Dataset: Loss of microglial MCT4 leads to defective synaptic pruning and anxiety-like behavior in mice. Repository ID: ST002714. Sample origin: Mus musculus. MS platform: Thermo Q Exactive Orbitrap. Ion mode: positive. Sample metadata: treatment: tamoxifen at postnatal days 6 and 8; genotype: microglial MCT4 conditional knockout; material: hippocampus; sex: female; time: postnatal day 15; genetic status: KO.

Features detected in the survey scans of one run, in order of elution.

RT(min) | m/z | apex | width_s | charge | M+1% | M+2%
2.37 | 114.066 | 1.2e5 | 2 | 1 | 5 | -
2.37 | 104.107 | 1.1e5 | 2 | 1 | 6 | -
2.37 | 74.071 | 1.0e5 | 2 | - | - | -
2.37 | 124.087 | 9.5e4 | 5 | - | - | -
2.37 | 79.990 | 4.1e4 | 3 | - | - | -
2.37 | 86.097 | 3.2e4 | 3 | - | - | -
2.37 | 122.925 | 3.0e4 | 4 | - | - | -
2.37 | 74.097 | 2.2e4 | 3 | - | - | -
2.37 | 84.058 | 1.6e4 | 3 | - | - | -
2.37 | 106.951 | 1.3e4 | 3 | - | - | -
2.37 | 152.022 | 9.5e3 | 3 | - | - | -
2.37 | 105.954 | 8.5e3 | 4 | - | - | -
2.37 | 305.269 | 8.4e3 | 3 | - | - | -
2.37 | 258.900 | 7.8e3 | 5 | - | - | -
2.37 | 124.923 | 6.7e3 | 3 | - | - | -
2.37 | 88.112 | 6.5e3 | 4 | - | - | -
2.37 | 132.004 | 6.1e3 | 6 | - | - | -
2.37 | 81.988 | 5.8e3 | 4 | - | - | -
2.37 | 94.065 | 5.4e3 | 5 | - | - | -
2.37 | 189.053 | 4.8e3 | 3 | - | - | -
2.37 | 81.505 | 4.7e3 | 6 | - | - | -
2.37 | 158.964 | 4.2e3 | 5 | - | - | -
2.37 | 261.243 | 4.0e3 | 3 | - | - | -
2.37 | 327.251 | 3.9e3 | 2 | - | - | -
2.37 | 84.911 | 3.1e3 | 12 | - | - | -
2.37 | 420.764 | 2.9e3 | 8 | - | - | -
2.37 | 81.729 | 2.5e3 | 4 | - | - | -
2.38 | 170.118 | 5.1e3 | 2 | - | - | -
2.38 | 634.454 | 4.2e3 | 2 | - | - | -
2.38 | 112.021 | 2.2e3 | 3 | - | - | -
2.38 | 719.578 | 2.1e3 | 12 | - | - | -
2.38 | 435.741 | 2.1e3 | 6 | - | - | -
2.40 | 74.071 | 4.3e4 | 3 | - | - | -
2.40 | 278.248 | 1.1e4 | 3 | - | - | -
2.40 | 101.068 | 3.7e3 | 3 | - | - | -
2.40 | 155.994 | 2.6e3 | 8 | - | - | -
2.40 | 118.032 | 2.2e3 | 5 | - | - | -
2.41 | 327.272 | 1.1e4 | 5 | 1 | 19 | -
2.41 | 188.128 | 4.0e3 | 3 | - | - | -
2.41 | 118.123 | 3.3e3 | 7 | - | - | -
2.41 | 345.283 | 3.1e3 | 11 | - | - | -
2.42 | 122.547 | 1.5e4 | 5 | - | - | -
2.42 | 172.133 | 8.9e3 | 4 | - | - | -
2.42 | 89.729 | 3.1e3 | 5 | - | - | -
2.42 | 766.574 | 2.8e3 | 34 | - | - | -
2.42 | 142.123 | 2.6e3 | 4 | - | - | -
2.42 | 124.087 | 1.0e5 | 3 | - | - | -
2.42 | 526.293 | 5.9e4 | 4 | 1 | 26 | 6
2.42 | 113.071 | 5.7e4 | 2 | - | - | -
2.42 | 140.082 | 5.4e4 | 3 | - | - | -
2.42 | 816.555 | 4.2e4 | 12 | 1 | 60 | 16
2.42 | 84.058 | 2.1e4 | 4 | - | - | -
2.42 | 81.617 | 8.1e3 | 13 | - | - | -
2.42 | 705.527 | 7.9e3 | 23 | - | - | -
2.42 | 89.617 | 6.3e3 | 11 | - | - | -
2.42 | 84.731 | 6.1e3 | 4 | - | - | -
2.42 | 87.399 | 5.5e3 | 14 | - | - | -
2.42 | 760.528 | 4.3e3 | 10 | - | - | -
2.42 | 87.622 | 2.9e3 | 8 | - | - | -
2.42 | 85.393 | 2.6e3 | 11 | - | - | -
2.42 | 87.510 | 2.6e3 | 10 | - | - | -
2.42 | 354.286 | 2.4e3 | 5 | - | - | -
2.42 | 727.545 | 2.3e3 | 8 | - | - | -
2.42 | 211.132 | 2.3e3 | 11 | - | - | -
2.42 | 83.392 | 2.3e3 | 18 | - | - | -
2.42 | 860.614 | 2.3e3 | 32 | - | - | -
2.42 | 796.621 | 2.2e3 | 10 | - | - | -
2.44 | 179.093 | 1.2e4 | 3 | - | - | -
2.44 | 120.056 | 3.6e3 | 4 | - | - | -
2.44 | 109.076 | 2.4e3 | 17 | - | - | -
2.45 | 84.508 | 5.6e4 | 7 | - | - | -
2.45 | 87.399 | 5.2e3 | 4 | - | - | -
2.45 | 760.643 | 4.7e3 | 10 | - | - | -
2.45 | 84.284 | 4.5e3 | 12 | - | - | -
2.45 | 132.035 | 3.6e3 | 6 | - | - | -
2.45 | 81.729 | 3.5e3 | 5 | - | - | -
2.45 | 78.503 | 2.9e3 | 5 | - | - | -
2.45 | 85.393 | 2.7e3 | 3 | - | - | -
2.45 | 838.537 | 2.6e3 | 14 | - | - | -
2.45 | 864.647 | 2.3e3 | 22 | - | - | -
2.45 | 839.540 | 2.2e3 | 6 | - | - | -
2.46 | 554.288 | 6.2e4 | 3 | 1 | 32 | 7
2.46 | 87.062 | 9.0e3 | 10 | - | - | -
2.46 | 424.343 | 8.0e3 | 9 | 1 | 28 | -
2.46 | 84.731 | 4.7e3 | 6 | - | - | -
2.46 | 89.729 | 3.0e3 | 3 | - | - | -
2.46 | 746.512 | 2.7e3 | 21 | - | - | -
2.46 | 384.348 | 2.7e3 | 12 | - | - | -
2.46 | 90.055 | 2.6e3 | 36 | - | - | -
2.46 | 90.507 | 2.5e3 | 5 | - | - | -
2.47 | 101.071 | 5.0e5 | 17 | - | - | -
2.47 | 105.042 | 1.9e5 | 3 | - | - | -
2.47 | 124.087 | 9.8e4 | 4 | - | - | -
2.47 | 228.232 | 8.8e4 | 2 | 1 | 14 | -
2.47 | 76.039 | 2.8e4 | 37 | - | - | -
2.47 | 122.925 | 2.4e4 | 3 | - | - | -
2.47 | 111.020 | 2.0e4 | 11 | - | - | -
2.47 | 90.977 | 1.4e4 | 8 | - | - | -
2.47 | 258.900 | 9.2e3 | 6 | - | - | -
2.47 | 125.071 | 7.5e3 | 26 | - | - | -
2.47 | 330.228 | 7.1e3 | 3 | - | - | -
2.47 | 307.212 | 3.8e3 | 3 | - | - | -
2.47 | 174.938 | 3.1e3 | 3 | - | - | -
2.47 | 78.503 | 2.4e3 | 2 | - | - | -
2.47 | 426.823 | 2.3e3 | 4 | - | - | -
2.47 | 89.507 | 1.1e4 | 4 | - | - | -
2.47 | 580.361 | 2.6e3 | 17 | - | - | -
2.47 | 748.613 | 2.5e3 | 7 | - | - | -
2.47 | 85.393 | 2.3e3 | 4 | - | - | -
2.48 | 342.337 | 6.5e3 | 3 | - | - | -
2.48 | 368.352 | 4.3e3 | 3 | - | - | -
2.49 | 254.248 | 4.9e5 | 2 | 1 | 16 | -
2.49 | 111.520 | 9.2e3 | 2 | - | - | -
2.49 | 174.128 | 4.9e3 | 3 | - | - | -
2.49 | 796.527 | 3.0e3 | 6 | - | - | -
2.49 | 208.016 | 2.1e3 | 26 | - | - | -
2.50 | 381.316 | 2.6e3 | 3 | - | - | -
2.51 | 383.332 | 2.9e3 | 4 | - | - | -
2.52 | 367.336 | 2.3e5 | 4 | 1 | 29 | 4
2.52 | 798.542 | 3.5e4 | 4 | 1 | 53 | 18
2.52 | 502.293 | 3.4e4 | 4 | 1 | 29 | -
2.52 | 820.527 | 1.2e4 | 5 | 1 | 45 | 28
2.52 | 830.570 | 1.2e4 | 23 | - | - | -
2.52 | 173.079 | 7.7e3 | 3 | - | - | -
2.52 | 89.617 | 4.9e3 | 5 | - | - | -
2.52 | 408.363 | 4.8e3 | 3 | 1 | 45 | -
2.52 | 84.284 | 4.6e3 | 4 | - | - | -
2.52 | 136.048 | 4.2e3 | 5 | - | - | -
2.52 | 824.556 | 3.3e3 | 5 | - | - | -
2.52 | 132.056 | 3.2e3 | 3 | - | - | -
2.52 | 643.589 | 3.0e3 | 7 | - | - | -
2.52 | 394.875 | 2.9e3 | 13 | - | - | -
2.52 | 478.836 | 2.9e3 | 6 | - | - | -
2.52 | 285.258 | 2.6e3 | 5 | - | - | -
2.52 | 265.159 | 2.4e3 | 7 | - | - | -
2.52 | 326.379 | 2.4e3 | 10 | - | - | -
2.52 | 226.159 | 2.4e3 | 10 | - | - | -
2.52 | 213.955 | 2.4e3 | 5 | - | - | -
2.52 | 94.045 | 2.3e3 | 5 | - | - | -
2.52 | 158.964 | 2.1e3 | 4 | - | - | -
2.53 | 84.057 | 2.2e4 | 8 | - | - | -
2.53 | 89.507 | 9.2e3 | 3 | - | - | -
2.53 | 312.327 | 3.7e3 | 3 | - | - | -
2.53 | 684.204 | 3.2e3 | 18 | - | - | -
2.53 | 685.204 | 2.8e3 | 12 | - | - | -
2.53 | 379.300 | 2.6e3 | 5 | - | - | -
2.53 | 81.729 | 2.5e3 | 5 | - | - | -
2.53 | 74.071 | 5.1e4 | 4 | - | - | -
2.53 | 74.097 | 2.0e4 | 11 | - | - | -
2.54 | 530.288 | 3.0e4 | 3 | 1 | 30 | -
2.54 | 375.215 | 4.1e3 | 4 | - | - | -
2.54 | 101.068 | 3.6e3 | 3 | - | - | -
2.55 | 280.264 | 1.8e5 | 2 | 1 | 19 | -
2.55 | 263.237 | 1.1e4 | 3 | - | - | -
2.56 | 526.293 | 8.6e4 | 5 | 1 | 32 | 5
2.56 | 144.978 | 4.1e3 | 6 | - | - | -
2.56 | 89.729 | 3.5e3 | 8 | - | - | -
2.56 | 200.996 | 3.2e3 | 3 | - | - | -
2.56 | 87.622 | 2.9e3 | 5 | - | - | -
2.56 | 148.061 | 2.8e3 | 7 | - | - | -
2.56 | 116.071 | 2.7e3 | 14 | - | - | -
2.57 | 242.248 | 2.6e4 | 2 | 1 | 21 | -
2.57 | 836.616 | 6.9e3 | 26 | - | - | -
2.57 | 87.399 | 4.9e3 | 6 | - | - | -
2.57 | 336.326 | 4.5e3 | 4 | - | - | -
2.58 | 124.087 | 9.3e4 | 2 | - | - | -
2.58 | 81.045 | 4.5e4 | 2 | - | - | -
2.58 | 84.284 | 5.4e3 | 5 | - | - | -
2.58 | 380.339 | 4.1e3 | 2 | - | - | -
2.58 | 85.393 | 3.6e3 | 3 | - | - | -
2.58 | 89.953 | 3.3e3 | 16 | - | - | -
2.58 | 81.729 | 3.2e3 | 5 | - | - | -
2.58 | 78.503 | 3.1e3 | 4 | - | - | -
2.58 | 729.592 | 3.0e3 | 21 | - | - | -
2.58 | 80.050 | 2.3e3 | 12 | - | - | -
2.58 | 815.542 | 2.1e3 | 9 | - | - | -
2.59 | 397.347 | 2.5e4 | 4 | 1 | 35 | -
2.59 | 305.248 | 1.5e4 | 2 | - | - | -
2.59 | 379.336 | 7.0e3 | 3 | - | - | -
2.59 | 760.643 | 6.6e3 | 14 | - | - | -
2.59 | 737.579 | 4.5e3 | 5 | - | - | -
2.59 | 610.336 | 3.1e3 | 9 | - | - | -
2.59 | 84.057 | 1.9e4 | 2 | - | - | -
2.59 | 415.358 | 4.0e3 | 4 | - | - | -
2.59 | 120.026 | 2.5e3 | 2 | - | - | -
2.60 | 796.586 | 8.0e3 | 19 | - | - | -
2.60 | 839.636 | 6.6e3 | 15 | - | - | -
2.60 | 352.322 | 4.8e3 | 2 | - | - | -
2.60 | 85.393 | 4.1e3 | 2 | - | - | -
2.60 | 87.510 | 2.3e3 | 4 | - | - | -
2.60 | 886.631 | 2.2e3 | 4 | - | - | -
2.60 | 886.554 | 2.2e3 | 10 | - | - | -
2.61 | 228.232 | 8.1e3 | 3 | - | - | -
2.61 | 101.074 | 3.1e3 | 4 | - | - | -
2.61 | 483.328 | 2.6e3 | 13 | - | - | -
2.62 | 103.075 | 2.3e3 | 17 | - | - | -
2.62 | 408.759 | 2.1e3 | 8 | - | - | -
2.63 | 105.042 | 2.0e5 | 3 | 1 | 5 | -
2.63 | 86.096 | 3.6e4 | 2 | - | - | -
2.63 | 256.264 | 2.0e4 | 2 | - | - | -
2.63 | 103.006 | 2.2e3 | 9 | - | - | -
2.64 | 762.593 | 1.4e5 | 37 | - | - | -
2.64 | 104.107 | 1.2e5 | 2 | 1 | 6 | -
2.64 | 124.087 | 9.6e4 | 3 | - | - | -
2.64 | 746.607 | 2.1e4 | 27 | 1 | 58 | -
2.64 | 300.290 | 1.6e4 | 2 | - | - | -
2.64 | 73.029 | 1.1e4 | 59 | - | - | -
2.64 | 831.573 | 7.4e3 | 14 | - | - | -
2.64 | 108.081 | 5.8e3 | 6 | - | - | -
2.64 | 84.731 | 5.7e3 | 8 | - | - | -
2.64 | 124.923 | 5.5e3 | 3 | - | - | -
2.64 | 144.976 | 5.2e3 | 5 | - | - | -
2.64 | 760.677 | 2.9e3 | 12 | - | - | -
2.64 | 384.348 | 2.6e3 | 6 | - | - | -
2.64 | 133.530 | 2.4e3 | 13 | - | - | -
2.65 | 268.264 | 1.2e5 | 2 | 1 | 18 | -
2.65 | 502.293 | 9.3e4 | 4 | 1 | 29 | 5
2.65 | 84.057 | 1.8e4 | 3 | - | - | -
2.65 | 112.018 | 8.4e3 | 17 | - | - | -
2.65 | 835.605 | 8.3e3 | 17 | - | - | -
2.65 | 89.841 | 7.4e3 | 16 | - | - | -
2.65 | 718.575 | 6.3e3 | 15 | 1 | 45 | -
2.65 | 85.393 | 4.4e3 | 3 | - | - | -
2.65 | 84.067 | 4.2e3 | 3 | - | - | -
2.65 | 837.620 | 4.1e3 | 13 | - | - | -
2.65 | 81.729 | 3.8e3 | 4 | - | - | -
2.65 | 550.629 | 3.1e3 | 5 | - | - | -
2.65 | 834.530 | 2.9e3 | 28 | - | - | -
2.65 | 87.510 | 2.8e3 | 4 | - | - | -
2.65 | 419.250 | 2.8e3 | 15 | 2 | 52 | -
2.65 | 221.994 | 2.3e3 | 27 | - | - | -
2.65 | 98.512 | 2.8e3 | 12 | - | - | -
2.65 | 132.033 | 2.5e3 | 4 | - | - | -
2.65 | 134.045 | 2.4e3 | 12 | - | - | -
2.65 | 478.329 | 2.3e3 | 4 | - | - | -
2.65 | 379.300 | 2.2e3 | 2 | - | - | -
2.66 | 732.555 | 3.6e5 | 16 | - | - | -
2.66 | 496.340 | 2.1e5 | 12 | - | - | -
2.66 | 734.570 | 1.9e5 | 16 | 1 | 42 | -
2.66 | 758.570 | 1.3e5 | 25 | 1 | 43 | -
2.66 | 786.602 | 1.2e5 | 31 | 1 | 51 | -
2.66 | 124.087 | 1.0e5 | 3 | - | - | -
2.66 | 768.555 | 9.9e4 | 19 | 1 | 50 | 14
2.66 | 706.539 | 7.6e4 | 26 | 1 | 41 | 12
2.66 | 788.617 | 7.2e4 | 19 | 1 | 46 | 12
2.66 | 153.139 | 6.4e4 | 21 | - | - | -
2.66 | 84.508 | 6.0e4 | 17 | - | - | -
2.66 | 69.045 | 5.6e4 | 17 | - | - | -
2.66 | 74.071 | 4.2e4 | 3 | - | - | -
2.66 | 763.596 | 2.9e4 | 16 | 1 | 18 | -
2.66 | 776.560 | 2.9e4 | 34 | 1 | 56 | -
2.66 | 84.619 | 2.7e4 | 4 | - | - | -
2.66 | 804.554 | 2.4e4 | 25 | 1 | 55 | -
2.66 | 86.951 | 2.1e4 | 29 | - | - | -
2.66 | 730.539 | 2.1e4 | 16 | 1 | 49 | -
2.66 | 81.393 | 1.9e4 | 16 | - | - | -
2.66 | 785.584 | 1.8e4 | 15 | - | - | -
2.66 | 111.020 | 1.8e4 | 19 | - | - | -
2.66 | 704.523 | 1.6e4 | 33 | - | - | -
2.66 | 812.616 | 1.5e4 | 33 | 1 | 51 | -
2.66 | 731.607 | 1.5e4 | 18 | - | - | -
2.66 | 756.554 | 1.4e4 | 21 | - | - | -
2.66 | 838.632 | 1.1e4 | 24 | - | - | -
2.66 | 110.522 | 9.5e3 | 4 | - | - | -
2.66 | 87.062 | 9.4e3 | 16 | - | - | -
2.66 | 81.617 | 8.7e3 | 12 | - | - | -
2.66 | 274.873 | 8.0e3 | 9 | - | - | -
2.66 | 81.505 | 7.3e3 | 9 | - | - | -
2.66 | 89.617 | 6.6e3 | 16 | - | - | -
2.66 | 156.042 | 6.5e3 | 6 | - | - | -
2.66 | 884.544 | 6.3e3 | 16 | - | - | -
2.66 | 780.590 | 6.2e3 | 15 | - | - | -
2.66 | 87.399 | 5.8e3 | 6 | - | - | -
2.66 | 217.105 | 4.5e3 | 11 | - | - | -
2.66 | 144.978 | 3.8e3 | 3 | - | - | -
2.66 | 89.953 | 3.6e3 | 3 | - | - | -
2.66 | 78.503 | 3.5e3 | 10 | - | - | -
2.66 | 184.069 | 3.5e3 | 15 | - | - | -
2.66 | 118.123 | 3.4e3 | 9 | - | - | -
2.66 | 829.556 | 3.3e3 | 9 | - | - | -
2.66 | 87.622 | 3.1e3 | 5 | - | - | -
2.66 | 411.741 | 3.0e3 | 5 | - | - | -
2.66 | 452.278 | 2.9e3 | 7 | - | - | -
2.66 | 84.945 | 2.6e3 | 4 | - | - | -
2.66 | 733.612 | 2.6e3 | 3 | - | - | -
2.66 | 104.046 | 2.5e3 | 8 | - | - | -
2.66 | 165.983 | 2.4e3 | 22 | - | - | -
2.66 | 622.408 | 2.4e3 | 15 | - | - | -
2.66 | 148.087 | 2.3e3 | 8 | - | - | -
2.67 | 834.600 | 1.7e4 | 29 | - | - | -
2.67 | 498.346 | 9.7e3 | 11 | - | - | -
2.67 | 326.306 | 9.5e3 | 2 | - | - | -
2.67 | 718.539 | 6.7e3 | 14 | 1 | 45 | -
2.67 | 178.991 | 6.1e3 | 16 | - | - | -
2.67 | 224.989 | 4.1e3 | 12 | - | - | -
2.67 | 89.729 | 3.0e3 | 9 | - | - | -
2.67 | 233.079 | 2.7e3 | 11 | - | - | -
2.67 | 109.076 | 2.1e3 | 10 | - | - | -
2.68 | 84.064 | 7.6e4 | 4 | - | - | -
2.68 | 556.304 | 3.3e3 | 3 | - | - | -
2.69 | 748.614 | 2.9e3 | 15 | - | - | -
2.69 | 494.810 | 2.8e3 | 9 | - | - | -
2.69 | 393.352 | 2.2e3 | 4 | - | - | -
2.70 | 833.589 | 1.8e4 | 41 | - | - | -
2.70 | 466.330 | 5.3e3 | 12 | 1 | 33 | -
2.70 | 81.729 | 3.6e3 | 3 | - | - | -
2.70 | 84.945 | 3.5e3 | 3 | - | - | -
2.70 | 796.621 | 3.2e3 | 15 | - | - | -
2.70 | 781.593 | 2.8e3 | 49 | - | - | -
2.71 | 105.042 | 1.9e5 | 5 | - | - | -
2.71 | 79.990 | 2.7e4 | 2 | - | - | -
2.71 | 122.925 | 2.3e4 | 6 | - | - | -
2.71 | 90.977 | 1.3e4 | 4 | - | - | -
2.71 | 106.951 | 7.1e3 | 5 | - | - | -
2.71 | 190.912 | 4.0e3 | 3 | - | - | -
2.71 | 81.988 | 3.2e3 | 7 | - | - | -
2.71 | 84.395 | 2.9e3 | 6 | - | - | -
2.71 | 174.938 | 2.8e3 | 10 | - | - | -
2.71 | 85.505 | 2.5e3 | 10 | - | - | -
2.71 | 106.039 | 2.2e3 | 3 | - | - | -
2.71 | 855.573 | 2.2e3 | 4 | - | - | -
2.71 | 518.322 | 6.5e3 | 9 | - | - | -
2.71 | 530.325 | 4.9e3 | 6 | - | - | -
2.71 | 857.589 | 2.1e3 | 6 | - | - | -
2.73 | 105.042 | 1.9e5 | 3 | - | - | -
2.73 | 84.058 | 2.2e4 | 8 | - | - | -
2.73 | 89.507 | 9.4e3 | 4 | - | - | -
2.73 | 132.035 | 3.0e3 | 4 | - | - | -
2.74 | 86.097 | 2.6e4 | 4 | - | - | -
2.74 | 145.980 | 4.5e3 | 5 | - | - | -
2.75 | 766.539 | 9.6e4 | 18 | 1 | 51 | -
2.75 | 809.589 | 8.5e4 | 41 | - | - | -
2.75 | 497.344 | 5.6e4 | 11 | - | - | -
2.75 | 740.523 | 4.7e4 | 18 | 1 | 48 | 15
2.75 | 84.619 | 2.8e4 | 3 | - | - | -
2.75 | 840.555 | 2.7e4 | 10 | 1 | 58 | 19
2.75 | 736.577 | 2.2e4 | 32 | - | - | -
2.75 | 184.074 | 1.4e4 | 14 | - | - | -
2.75 | 89.841 | 7.9e3 | 10 | - | - | -
2.75 | 757.558 | 7.8e3 | 25 | - | - | -
2.75 | 173.079 | 5.4e3 | 5 | - | - | -
2.75 | 144.976 | 5.2e3 | 3 | - | - | -
2.75 | 534.296 | 4.6e3 | 5 | - | - | -
2.75 | 85.169 | 4.5e3 | 5 | - | - | -
2.75 | 89.953 | 3.8e3 | 5 | - | - | -
2.75 | 354.319 | 3.6e3 | 5 | - | - | -
2.75 | 81.729 | 3.6e3 | 2 | - | - | -
2.75 | 836.543 | 3.2e3 | 9 | - | - | -
2.75 | 87.622 | 3.1e3 | 6 | - | - | -
2.75 | 87.510 | 2.8e3 | 4 | - | - | -
2.75 | 586.517 | 2.7e3 | 6 | - | - | -
2.75 | 814.537 | 2.7e3 | 5 | - | - | -
2.75 | 368.426 | 2.6e3 | 23 | - | - | -
2.75 | 85.281 | 2.3e3 | 5 | - | - | -
2.75 | 819.572 | 2.2e3 | 17 | - | - | -
2.75 | 82.279 | 2.1e3 | 3 | - | - | -
2.76 | 832.586 | 3.2e4 | 29 | - | - | -
2.76 | 356.353 | 6.1e3 | 3 | - | - | -
2.76 | 885.548 | 4.4e3 | 18 | 1 | 40 | -
2.76 | 812.521 | 3.0e3 | 6 | - | - | -
2.76 | 564.536 | 3.4e4 | 6 | 1 | 41 | -
2.76 | 338.342 | 1.1e4 | 3 | 1 | 19 | -
2.76 | 110.522 | 7.9e3 | 5 | - | - | -
2.76 | 546.525 | 6.2e3 | 7 | - | - | -
2.76 | 87.836 | 3.6e3 | 3 | - | - | -
2.76 | 736.492 | 3.1e3 | 4 | - | - | -
2.77 | 89.507 | 4.2e3 | 2 | - | - | -
2.77 | 85.057 | 3.7e3 | 5 | - | - | -
2.77 | 856.583 | 3.4e3 | 16 | - | - | -
2.77 | 89.729 | 3.2e3 | 5 | - | - | -
2.77 | 78.503 | 2.6e3 | 3 | - | - | -
2.78 | 74.071 | 2.8e4 | 3 | - | - | -
2.78 | 172.976 | 2.3e3 | 27 | - | - | -
2.80 | 256.264 | 1.8e5 | 2 | 1 | 17 | -
2.80 | 297.290 | 1.2e4 | 2 | - | - | -
2.82 | 84.057 | 1.8e4 | 3 | - | - | -
2.82 | 265.253 | 6.2e4 | 2 | - | - | -
2.82 | 70.568 | 1.2e4 | 2 | - | - | -
2.82 | 118.065 | 4.2e3 | 2 | - | - | -
2.82 | 84.911 | 3.3e3 | 5 | - | - | -
2.82 | 189.053 | 3.3e3 | 6 | - | - | -
2.83 | 170.097 | 2.6e5 | 7 | - | - | -
2.83 | 764.524 | 1.5e5 | 15 | 1 | 52 | -
2.83 | 124.087 | 1.1e5 | 12 | - | - | -
2.83 | 104.107 | 1.1e5 | 3 | 1 | 5 | -
2.83 | 790.539 | 8.0e4 | 15 | 1 | 50 | -
2.83 | 610.185 | 2.7e4 | 9 | - | - | -
2.83 | 103.955 | 1.8e4 | 3 | - | - | -
2.83 | 247.242 | 1.7e4 | 2 | - | - | -
2.83 | 136.062 | 7.5e3 | 18 | - | - | -
2.83 | 154.142 | 6.6e3 | 14 | - | - | -
2.83 | 110.522 | 5.0e3 | 3 | - | - | -
2.83 | 72.044 | 3.7e3 | 2 | - | - | -
2.83 | 87.399 | 3.5e3 | 4 | - | - | -
2.83 | 87.836 | 3.5e3 | 5 | - | - | -
2.83 | 478.293 | 3.5e3 | 4 | - | - | -
2.83 | 89.953 | 3.1e3 | 5 | - | - | -
2.83 | 89.729 | 3.0e3 | 3 | - | - | -
2.83 | 302.215 | 3.0e3 | 7 | - | - | -
2.83 | 85.393 | 3.0e3 | 6 | - | - | -
